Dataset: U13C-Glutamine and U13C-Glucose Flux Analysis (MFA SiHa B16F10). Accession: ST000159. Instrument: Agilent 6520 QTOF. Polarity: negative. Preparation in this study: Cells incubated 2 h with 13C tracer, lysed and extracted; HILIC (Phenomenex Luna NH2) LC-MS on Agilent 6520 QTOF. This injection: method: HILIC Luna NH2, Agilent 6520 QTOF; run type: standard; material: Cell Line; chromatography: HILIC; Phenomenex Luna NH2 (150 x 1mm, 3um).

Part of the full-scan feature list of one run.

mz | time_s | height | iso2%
350.864 | 1403 | 2.1e3 | -
258.922 | 1404 | 1.5e4 | -
441.872 | 1405 | 3.9e3 | -
380.905 | 1405 | 3.8e3 | -
358.880 | 1405 | 2.0e3 | -
379.909 | 1405 | 1.9e3 | -
681.793 | 1406 | 2.3e3 | -
637.786 | 1407 | 2.2e3 | -
577.819 | 1408 | 6.0e3 | -
682.790 | 1409 | 3.5e3 | -
413.859 | 1410 | 3.6e3 | -
196.906 | 1410 | 2.7e3 | -
622.823 | 1413 | 3.2e3 | -
257.925 | 1414 | 4.1e3 | -
499.843 | 1414 | 3.8e3 | -
761.767 | 1415 | 1.9e3 | -
700.798 | 1416 | 2.7e3 | -
517.852 | 1417 | 6.8e3 | -
621.825 | 1417 | 2.1e3 | -
578.816 | 1419 | 1.3e4 | -
502.837 | 1419 | 2.5e3 | -
176.925 | 1419 | 1.8e3 | -
519.849 | 1421 | 5.8e3 | -
440.873 | 1426 | 1.1e4 | -
595.797 | 1427 | 1.9e3 | -
683.790 | 1428 | 2.1e3 | -
518.849 | 1429 | 1.4e4 | -
560.807 | 1429 | 3.0e3 | -
520.848 | 1430 | 4.3e3 | -
233.925 | 1431 | 4.4e3 | -
413.857 | 1432 | 3.4e3 | -
442.871 | 1433 | 2.7e3 | -
174.060 | 1434 | 1.7e3 | -
596.817 | 1437 | 3.3e3 | -
760.767 | 1438 | 2.9e3 | -
254.907 | 1438 | 1.8e3 | -
655.794 | 1439 | 2.5e3 | -
350.862 | 1440 | 1.9e3 | -
186.974 | 1447 | 2.5e3 | -
500.839 | 1455 | 7.7e3 | -
595.798 | 1455 | 2.0e3 | -
275.882 | 1458 | 1.8e3 | -
759.769 | 1460 | 2.0e3 | -
176.927 | 1462 | 1.8e3 | -
339.897 | 1463 | 2.4e3 | -
176.896 | 1465 | 2.2e3 | -
638.783 | 1467 | 4.5e3 | -
413.865 | 1467 | 4.0e3 | -
640.782 | 1475 | 2.1e3 | -
195.908 | 1476 | 2.1e3 | -
595.802 | 1476 | 2.1e3 | -
196.907 | 1477 | 2.5e3 | -
254.907 | 1482 | 2.0e3 | -
657.793 | 1484 | 2.8e3 | -
380.906 | 1488 | 3.5e3 | -
595.797 | 1493 | 2.2e3 | -
353.859 | 1499 | 2.7e3 | -
260.920 | 1499 | 2.4e3 | -
176.046 | 1500 | 2.6e3 | -
594.777 | 1502 | 4.1e3 | -
415.875 | 1503 | 4.6e3 | -
195.908 | 1506 | 2.2e3 | -
176.896 | 1510 | 2.0e3 | -
195.912 | 1513 | 1.8e3 | -
138.936 | 1520 | 2.0e3 | -
254.906 | 1521 | 1.8e3 | -
478.838 | 1521 | 1.8e3 | -
354.859 | 1523 | 2.3e3 | -
431.837 | 1524 | 1.8e3 | -
372.867 | 1525 | 2.6e3 | -
640.784 | 1525 | 1.7e3 | -
196.906 | 1529 | 3.1e3 | -
285.049 | 1531 | 1.7e3 | -
254.908 | 1534 | 1.9e3 | -
339.899 | 1537 | 2.2e3 | -
194.907 | 1541 | 8.7e3 | -
116.963 | 1546 | 3.1e3 | -
395.869 | 1547 | 1.4e4 | -
457.832 | 1549 | 5.4e3 | -
196.906 | 1549 | 2.8e3 | -
474.842 | 1554 | 4.0e4 | -
1040.038 | 1556 | 7.2e3 | -
413.860 | 1556 | 3.9e3 | -
254.905 | 1556 | 2.3e3 | -
456.832 | 1559 | 1.4e4 | -
259.921 | 1559 | 3.4e3 | -
534.809 | 1560 | 1.7e4 | -
413.856 | 1560 | 3.6e3 | -
1040.038 | 1561 | 9.3e3 | -
176.929 | 1561 | 2.0e3 | -
672.754 | 1561 | 1.7e3 | -
397.865 | 1562 | 1.6e4 | -
533.812 | 1564 | 4.4e3 | -
195.909 | 1564 | 2.1e3 | -
176.896 | 1564 | 1.7e3 | -
116.930 | 1564 | 1.7e3 | -
476.841 | 1565 | 1.2e4 | -
416.874 | 1565 | 3.9e3 | -
536.807 | 1566 | 5.8e3 | -
612.786 | 1566 | 2.9e3 | -
535.809 | 1568 | 7.0e3 | -
553.819 | 1569 | 2.7e3 | -
595.791 | 1569 | 2.2e3 | -
980.018 | 1571 | 5.3e5 | 4
1040.040 | 1571 | 1.0e5 | -
119.036 | 1571 | 7.7e4 | -
805.985 | 1571 | 7.4e4 | -
966.000 | 1571 | 4.6e4 | -
955.973 | 1571 | 4.3e4 | 36
982.996 | 1571 | 1.4e4 | -
999.921 | 1571 | 1.4e4 | 104
705.992 | 1571 | 9.4e3 | -
691.976 | 1571 | 5.7e3 | -
880.022 | 1571 | 5.3e3 | -
996.008 | 1571 | 5.0e3 | -
413.863 | 1571 | 4.0e3 | -
1030.011 | 1571 | 3.4e3 | -
554.817 | 1574 | 2.3e3 | -
260.920 | 1574 | 2.1e3 | -
396.865 | 1575 | 5.5e4 | -
398.864 | 1577 | 1.3e4 | -
473.846 | 1577 | 1.1e4 | -
658.791 | 1578 | 2.1e3 | -
195.910 | 1579 | 2.0e3 | -
475.842 | 1580 | 1.5e4 | -
640.781 | 1581 | 2.0e3 | -
414.875 | 1582 | 1.4e4 | -
432.834 | 1582 | 1.8e3 | -
458.830 | 1583 | 4.4e3 | -
537.807 | 1583 | 2.3e3 | -
734.770 | 1584 | 2.3e3 | -
195.906 | 1584 | 2.2e3 | -
640.778 | 1586 | 1.7e3 | -
552.819 | 1587 | 5.6e3 | -
455.836 | 1588 | 4.0e3 | -
477.840 | 1589 | 3.6e3 | -
275.881 | 1590 | 1.7e3 | -
176.896 | 1592 | 2.1e3 | -
176.927 | 1592 | 2.0e3 | -
413.862 | 1599 | 4.0e3 | -
339.897 | 1599 | 2.4e3 | -
550.770 | 1600 | 1.8e3 | -
335.902 | 1602 | 1.9e4 | -
274.882 | 1602 | 8.7e3 | -
399.863 | 1602 | 3.1e3 | -
336.899 | 1604 | 7.4e4 | 18
434.973 | 1604 | 1.7e3 | -
412.825 | 1606 | 9.9e3 | -
156.946 | 1606 | 7.4e3 | -
195.909 | 1606 | 2.2e3 | -
318.888 | 1607 | 5.0e3 | -
311.902 | 1607 | 3.7e3 | -
354.857 | 1607 | 2.9e3 | -
196.906 | 1608 | 3.0e3 | -
174.956 | 1609 | 1.2e4 | -
595.784 | 1609 | 2.0e3 | -
430.835 | 1610 | 5.8e3 | -
353.858 | 1610 | 3.4e3 | -
176.896 | 1610 | 2.3e3 | -
172.958 | 1611 | 1.2e5 | -
155.948 | 1611 | 9.1e3 | -
233.925 | 1611 | 7.2e3 | -
234.922 | 1611 | 5.4e3 | -
312.900 | 1611 | 3.8e3 | -
490.802 | 1611 | 3.5e3 | 38
232.925 | 1612 | 4.2e4 | -
116.930 | 1612 | 1.8e3 | -
154.948 | 1613 | 8.3e4 | -
292.892 | 1613 | 4.1e4 | -
136.937 | 1613 | 2.2e4 | -
173.958 | 1613 | 1.4e4 | -
352.859 | 1613 | 1.2e4 | -
294.890 | 1613 | 7.7e3 | -
370.869 | 1614 | 1.4e4 | 25
293.892 | 1614 | 9.0e3 | -
310.902 | 1615 | 1.6e4 | -
214.915 | 1615 | 3.3e3 | -
705.991 | 1615 | 2.3e3 | -
1040.038 | 1616 | 8.5e3 | -
966.001 | 1616 | 5.7e3 | -
137.937 | 1617 | 2.6e3 | -
268.155 | 1619 | 1.7e3 | -
473.289 | 1621 | 2.0e3 | -
312.987 | 1622 | 2.8e3 | -
174.059 | 1624 | 2.7e3 | -
617.356 | 1625 | 1.9e3 | -
293.178 | 1628 | 2.3e3 | -
253.021 | 1629 | 2.6e3 | -
290.059 | 1629 | 2.5e3 | -
285.048 | 1629 | 2.0e3 | -
643.362 | 1630 | 2.1e3 | 63
473.293 | 1630 | 2.0e3 | -
236.177 | 1631 | 3.6e3 | -
447.275 | 1631 | 3.0e3 | -
463.277 | 1631 | 1.7e3 | -
235.183 | 1632 | 1.3e4 | -
475.302 | 1632 | 2.7e3 | -
607.380 | 1632 | 2.2e3 | -
290.062 | 1633 | 3.9e3 | -
416.269 | 1633 | 3.3e3 | -
